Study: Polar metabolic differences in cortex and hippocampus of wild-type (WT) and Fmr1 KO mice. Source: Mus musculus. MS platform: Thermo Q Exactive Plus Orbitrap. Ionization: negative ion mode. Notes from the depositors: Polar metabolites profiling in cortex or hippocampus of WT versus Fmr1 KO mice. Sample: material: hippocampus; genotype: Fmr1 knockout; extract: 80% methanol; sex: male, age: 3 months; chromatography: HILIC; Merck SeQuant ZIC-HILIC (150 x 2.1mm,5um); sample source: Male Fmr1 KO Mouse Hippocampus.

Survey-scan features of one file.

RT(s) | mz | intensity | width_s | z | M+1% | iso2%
615 | 440.028 | 7.6e4 | 22 | - | - | -
615 | 219.051 | 7.1e4 | 9 | - | - | -
615 | 90.513 | 6.8e4 | 14 | - | - | -
616 | 536.069 | 6.5e5 | 15 | 1 | 19 | -
616 | 511.106 | 1.2e5 | 15 | - | - | -
616 | 271.105 | 6.8e4 | 16 | - | - | -
617 | 145.051 | 7.2e5 | 13 | - | - | -
617 | 282.084 | 6.3e5 | 16 | - | - | -
617 | 83.024 | 5.5e5 | 4 | - | - | -
617 | 91.029 | 3.8e5 | 4 | - | - | -
617 | 82.028 | 3.1e5 | 13 | - | - | -
617 | 152.001 | 2.4e5 | 20 | - | - | -
617 | 110.035 | 2.2e5 | 13 | - | - | -
617 | 111.019 | 2.1e5 | 23 | - | - | -
617 | 112.039 | 1.3e5 | 61 | - | - | -
617 | 154.981 | 9.2e4 | 10 | - | - | -
617 | 100.039 | 8.2e4 | 14 | - | - | -
617 | 165.018 | 6.7e4 | 6 | - | - | -
618 | 725.110 | 8.1e5 | 13 | 1 | 23 | -
618 | 182.996 | 5.0e5 | 17 | - | - | -
618 | 195.991 | 3.8e5 | 18 | - | - | -
618 | 150.041 | 1.7e5 | 17 | - | - | -
618 | 604.118 | 9.6e4 | 14 | - | - | -
618 | 917.981 | 8.0e4 | 16 | - | - | -
618 | 457.077 | 7.6e4 | 13 | - | - | -
618 | 423.065 | 6.8e4 | 18 | - | - | -
619 | 384.033 | 2.6e5 | 17 | - | - | -
620 | 362.032 | 1.8e5 | 13 | - | - | -
620 | 185.117 | 7.7e4 | 70 | - | - | -
620 | 91.039 | 6.8e4 | 24 | - | - | -
620 | 380.015 | 5.3e5 | 26 | - | - | -
620 | 303.069 | 2.9e5 | 25 | - | - | -
620 | 365.058 | 7.5e4 | 15 | - | - | -
621 | 535.586 | 7.4e5 | 23 | - | - | -
621 | 96.008 | 6.6e5 | 9 | - | - | -
621 | 356.387 | 4.5e5 | 24 | - | - | -
621 | 226.035 | 3.5e5 | 24 | - | - | -
621 | 372.040 | 1.6e5 | 19 | - | - | -
621 | 181.023 | 1.5e5 | 16 | - | - | -
621 | 259.094 | 1.1e5 | 21 | - | - | -
621 | 74.992 | 1.0e5 | 37 | - | - | -
621 | 147.048 | 8.7e4 | 13 | - | - | -
621 | 917.480 | 8.1e4 | 7 | - | - | -
621 | 381.985 | 8.0e4 | 13 | - | - | -
621 | 199.072 | 7.8e4 | 10 | - | - | -
621 | 622.081 | 7.6e5 | 15 | 1 | 20 | -
621 | 425.081 | 5.0e5 | 18 | 1 | 15 | -
621 | 548.044 | 4.3e5 | 14 | 1 | 17 | -
621 | 318.094 | 1.0e5 | 26 | - | - | -
621 | 357.054 | 9.4e4 | 17 | - | - | -
623 | 200.056 | 4.7e5 | 21 | - | - | -
623 | 500.083 | 2.6e5 | 14 | 1 | 36 | -
623 | 325.065 | 2.2e5 | 16 | - | - | -
623 | 156.066 | 1.4e5 | 20 | - | - | -
623 | 107.043 | 1.2e5 | 13 | - | - | -
623 | 184.976 | 1.0e5 | 16 | - | - | -
623 | 75.771 | 9.6e4 | 27 | - | - | -
623 | 164.071 | 6.9e4 | 16 | - | - | -
623 | 241.083 | 2.2e5 | 24 | - | - | -
623 | 242.063 | 1.1e5 | 18 | - | - | -
624 | 88.039 | 7.8e5 | 44 | - | - | -
624 | 244.046 | 2.3e5 | 18 | - | - | -
624 | 105.018 | 1.8e5 | 23 | - | - | -
624 | 129.042 | 1.8e5 | 17 | - | - | -
624 | 565.119 | 1.7e5 | 22 | - | - | -
624 | 130.533 | 1.5e5 | 16 | - | - | -
624 | 156.029 | 1.1e5 | 28 | - | - | -
624 | 459.066 | 1.1e5 | 14 | - | - | -
624 | 545.150 | 9.2e4 | 13 | - | - | -
624 | 162.957 | 6.8e4 | 37 | - | - | -
625 | 108.037 | 2.1e5 | 17 | - | - | -
625 | 155.045 | 1.6e5 | 28 | - | - | -
625 | 121.518 | 1.6e5 | 20 | - | - | -
625 | 492.085 | 8.1e4 | 18 | - | - | -
625 | 489.113 | 8.1e4 | 7 | - | - | -
625 | 96.976 | 8.1e4 | 33 | - | - | -
625 | 188.100 | 7.8e4 | 10 | - | - | -
626 | 536.586 | 1.2e5 | 14 | - | - | -
627 | 402.011 | 4.9e5 | 19 | 1 | 10 | -
627 | 186.989 | 2.5e5 | 30 | - | - | -
627 | 356.722 | 1.7e5 | 17 | - | - | -
627 | 285.060 | 1.1e5 | 9 | - | - | -
627 | 513.022 | 9.9e4 | 14 | - | - | -
627 | 259.008 | 9.9e4 | 26 | - | - | -
627 | 745.088 | 9.7e4 | 24 | - | - | -
627 | 137.039 | 8.4e4 | 9 | - | - | -
627 | 165.018 | 7.6e4 | 6 | - | - | -
627 | 564.064 | 6.9e4 | 17 | - | - | -
628 | 394.924 | 7.5e4 | 14 | - | - | -
630 | 744.085 | 3.7e5 | 21 | - | - | -
630 | 145.051 | 3.5e5 | 6 | - | - | -
630 | 92.024 | 2.0e5 | 13 | - | - | -
630 | 136.050 | 1.9e5 | 13 | - | - | -
630 | 108.019 | 1.7e5 | 7 | - | - | -
630 | 107.024 | 1.4e5 | 9 | - | - | -
630 | 81.044 | 1.4e5 | 13 | - | - | -
630 | 80.963 | 8.6e4 | 6 | - | - | -
630 | 126.027 | 8.5e4 | 16 | - | - | -
630 | 114.018 | 8.4e4 | 23 | - | - | -
630 | 125.034 | 8.3e4 | 10 | - | - | -
